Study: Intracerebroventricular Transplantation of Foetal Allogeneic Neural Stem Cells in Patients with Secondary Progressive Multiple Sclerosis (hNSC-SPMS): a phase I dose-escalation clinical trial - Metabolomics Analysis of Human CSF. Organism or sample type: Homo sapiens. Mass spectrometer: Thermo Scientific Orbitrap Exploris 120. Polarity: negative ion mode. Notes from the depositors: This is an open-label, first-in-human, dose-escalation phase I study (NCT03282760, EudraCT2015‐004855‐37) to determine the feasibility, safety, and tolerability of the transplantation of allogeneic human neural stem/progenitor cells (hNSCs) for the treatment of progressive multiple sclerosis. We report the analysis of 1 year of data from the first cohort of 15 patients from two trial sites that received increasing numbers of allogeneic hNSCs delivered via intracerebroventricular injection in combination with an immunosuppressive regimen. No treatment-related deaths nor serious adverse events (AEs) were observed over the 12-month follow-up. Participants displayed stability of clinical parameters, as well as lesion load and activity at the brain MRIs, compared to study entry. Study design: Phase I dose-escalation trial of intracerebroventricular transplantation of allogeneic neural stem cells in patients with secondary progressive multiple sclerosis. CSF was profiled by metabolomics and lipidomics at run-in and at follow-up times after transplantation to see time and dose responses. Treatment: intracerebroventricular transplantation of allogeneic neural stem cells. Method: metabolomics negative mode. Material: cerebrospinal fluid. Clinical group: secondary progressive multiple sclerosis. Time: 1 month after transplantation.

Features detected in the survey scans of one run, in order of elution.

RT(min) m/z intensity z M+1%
3.66 467.2866 7.4e5 - -
3.66 65.0145 4.6e5 - -
3.66 807.1932 3.9e5 - -
3.66 580.1614 3.2e5 - -
3.66 136.8631 3.1e5 - -
3.66 315.0580 3.0e5 - -
3.66 99.9257 2.7e5 - -
3.66 173.0252 2.5e5 - -
3.66 535.4027 2.5e5 - -
3.66 389.0766 1.7e5 - -
3.66 93.0013 1.7e5 - -
3.66 685.1154 1.2e5 - -
3.67 299.0264 6.3e5 - -
3.67 498.0926 4.4e5 - -
3.67 321.0627 4.0e5 - -
3.67 617.4821 2.8e5 - -
3.67 781.0948 2.7e5 - -
3.67 407.2654 2.2e5 - -
3.67 169.0345 2.1e5 - -
3.67 211.0465 1.4e5 - -
3.67 589.3362 1.2e5 - -
3.67 130.9312 1.0e5 - -
3.67 275.0543 1.4e6 - -
3.67 373.0451 7.1e5 - -
3.67 511.3585 6.9e5 - -
3.67 593.1225 5.6e5 1 40
3.67 419.1514 5.0e5 - -
3.67 241.0391 4.7e5 - -
3.67 447.0642 4.5e5 - -
3.67 783.0924 3.1e5 1 49
3.67 112.9550 2.3e5 - -
3.67 782.0955 2.3e5 - -
3.67 421.1483 2.2e5 - -
3.67 445.2392 1.9e5 - -
3.67 276.0538 1.8e5 - -
3.67 818.1585 1.4e5 - -
3.67 501.0870 1.3e5 - -
3.67 653.4587 1.3e5 - -
3.68 118.9328 5.1e5 - -
3.68 521.0829 3.8e5 - -
3.68 929.1328 3.6e5 1 60
3.68 132.9002 2.0e5 - -
3.68 720.1502 1.7e5 - -
3.68 312.1723 1.1e5 - -
3.68 391.2981 1.1e5 - -
3.68 342.1754 8.0e4 - -
3.68 156.9446 3.3e5 - -
3.68 468.2894 2.1e5 - -
3.68 118.9695 1.2e5 - -
3.68 180.0336 1.1e5 - -
3.68 166.9937 3.0e5 - -
3.68 159.9426 1.4e5 - -
3.69 253.0753 2.8e5 - -
3.69 655.0689 1.5e5 - -
3.69 126.9050 3.8e5 - -
3.69 299.0809 2.5e5 - -
3.69 357.0139 6.6e4 - -
3.70 667.1412 1.4e6 1 60
3.70 748.1480 1.2e6 1 66
3.70 803.0870 1.0e6 1 69
3.70 669.2987 1.2e5 - -
3.70 118.0159 1.1e5 - -
3.70 395.2746 9.9e4 - -
3.70 767.1554 8.4e4 - -
3.70 84.9512 7.0e4 - -
3.70 879.0857 6.1e5 1 82
3.70 824.1453 5.9e5 1 62
3.70 655.1227 4.7e5 1 50
3.70 745.1177 4.6e5 1 53
3.70 523.0621 4.0e5 1 52
3.70 761.1496 3.8e5 1 59
3.70 509.0644 1.9e5 - -
3.70 93.0206 1.9e5 - -
3.70 678.1051 1.5e5 - -
3.70 731.1208 1.4e5 1 51
3.70 599.0604 1.1e5 - -
3.70 449.0433 1.0e5 - -
3.70 569.3286 8.6e4 - -
3.70 780.1162 8.2e4 - -
3.71 216.8538 6.8e5 - -
3.71 256.8463 3.0e5 - -
3.71 248.5818 1.5e5 - -
3.71 753.1030 1.2e5 1 74
3.71 403.2703 1.1e5 - -
3.71 527.0882 9.3e4 - -
3.71 135.9710 8.9e4 - -
3.71 371.1203 7.8e4 - -
3.72 857.0926 3.5e5 1 64
3.72 731.0666 1.8e5 - -
3.72 954.1232 1.1e5 - -
3.72 257.8464 7.3e4 - -
3.72 821.1164 6.1e5 1 62
3.72 248.0799 4.1e5 - -
3.72 418.3442 1.6e5 - -
3.72 817.1579 1.4e5 - -
3.72 423.0740 1.1e5 - -
3.72 819.1365 1.0e5 1 76
3.72 581.0498 8.4e4 - -
3.72 227.0149 8.1e4 - -
3.72 579.0702 6.8e4 - -
3.73 366.2686 6.2e5 1 12
3.73 803.1060 4.0e5 1 73
3.73 535.4128 2.0e5 - -
3.73 225.0077 1.3e5 - -
3.73 781.1138 9.0e4 - -
3.73 267.2329 8.5e4 - -
3.73 161.9136 7.5e4 - -
3.73 311.1173 7.4e4 - -
3.73 444.2452 7.3e4 - -
3.73 561.4378 6.7e4 - -
3.73 217.8540 1.7e5 - -
3.73 82.9541 1.4e5 - -
3.73 241.0743 1.1e5 - -
3.73 589.3366 7.4e4 - -
3.73 87.0088 4.3e5 - -
3.73 607.2023 2.5e5 1 37
3.73 535.0985 1.3e5 - -
3.73 366.2174 1.2e5 - -
3.73 547.4222 9.3e4 - -
3.73 721.1473 8.2e4 - -
3.73 677.4489 8.1e4 - -
3.74 367.2618 1.0e6 - -
3.74 511.3585 8.0e5 1 30
3.74 341.1740 7.4e5 1 12
3.74 126.9646 6.6e5 - -
3.74 417.3406 5.5e5 - -
3.74 510.3649 5.4e5 - -
3.74 701.5942 5.0e5 1 57
3.74 593.3733 4.8e5 - -
3.74 685.1155 4.1e5 1 56
3.74 425.1854 3.9e5 1 22
3.74 371.0658 2.4e5 - -
3.74 617.4822 2.1e5 1 59
3.74 315.0579 2.1e5 - -
3.74 241.2173 1.8e5 - -
3.74 163.0401 1.7e5 - -
3.74 93.0206 1.6e5 - -
3.74 721.0933 1.6e5 1 65
3.74 585.5285 1.4e5 - -
3.74 306.1966 1.3e5 - -
3.74 443.1413 1.1e5 - -
3.74 300.1026 1.1e5 - -
3.74 403.2888 9.6e4 - -
3.74 611.3293 9.5e4 - -
3.74 161.1004 9.5e4 - -
3.74 301.0956 8.3e4 - -
3.74 214.8593 8.0e4 - -
3.74 461.3488 7.6e4 - -
3.74 393.2960 7.3e4 - -
3.74 68.0142 6.7e4 - -
3.74 525.2014 6.6e4 - -
3.74 645.1305 7.0e5 1 64
3.74 473.3851 5.0e5 1 38
3.74 365.1641 4.1e5 - -
3.74 449.2945 2.3e5 1 30
3.74 446.0844 2.1e5 - -
3.74 237.0985 1.9e5 - -
3.74 372.2940 1.9e5 - -
3.74 241.0747 1.7e5 - -
3.74 516.3910 1.5e5 - -
3.74 160.9375 1.4e5 - -
3.74 581.1405 1.3e5 - -
3.74 657.1569 1.0e5 - -
3.74 269.2486 1.0e5 - -
3.74 955.1210 9.6e4 - -
3.74 418.2995 8.9e4 - -
3.74 313.1146 8.8e4 - -
3.74 485.2712 8.5e4 - -
3.74 173.0456 8.3e4 - -
3.74 819.1574 8.0e4 - -
3.74 136.9912 7.8e4 - -
3.74 177.0557 7.6e4 - -
3.74 242.1761 7.4e4 - -
3.74 187.0612 7.2e4 - -
3.74 479.3563 7.2e4 - -
3.74 727.1075 7.1e4 - -
3.74 95.9523 6.3e4 - -
3.75 507.1216 5.3e5 - -
3.75 253.2173 3.0e5 - -
3.75 329.2883 3.0e5 1 25
3.75 281.2487 2.5e5 - -
3.75 240.0771 2.3e5 - -
3.75 403.3064 2.0e5 - -
3.75 519.1035 1.8e5 - -
3.75 371.1382 1.5e5 - -
3.75 453.2709 1.1e5 - -
3.75 163.0614 1.1e5 - -
3.75 171.0663 1.0e5 - -
3.75 536.4063 9.3e4 - -
3.75 112.0153 9.3e4 - -
3.75 156.0013 8.7e4 - -
3.75 245.1030 8.5e4 - -
3.75 300.0436 8.4e4 - -
3.75 465.3074 8.3e4 - -
3.75 207.1058 8.1e4 - -
3.75 157.0507 8.0e4 - -
3.75 165.0557 7.6e4 - -
3.75 187.0725 7.5e4 - -
3.75 562.3966 6.4e4 - -
3.75 669.1749 6.6e5 1 64
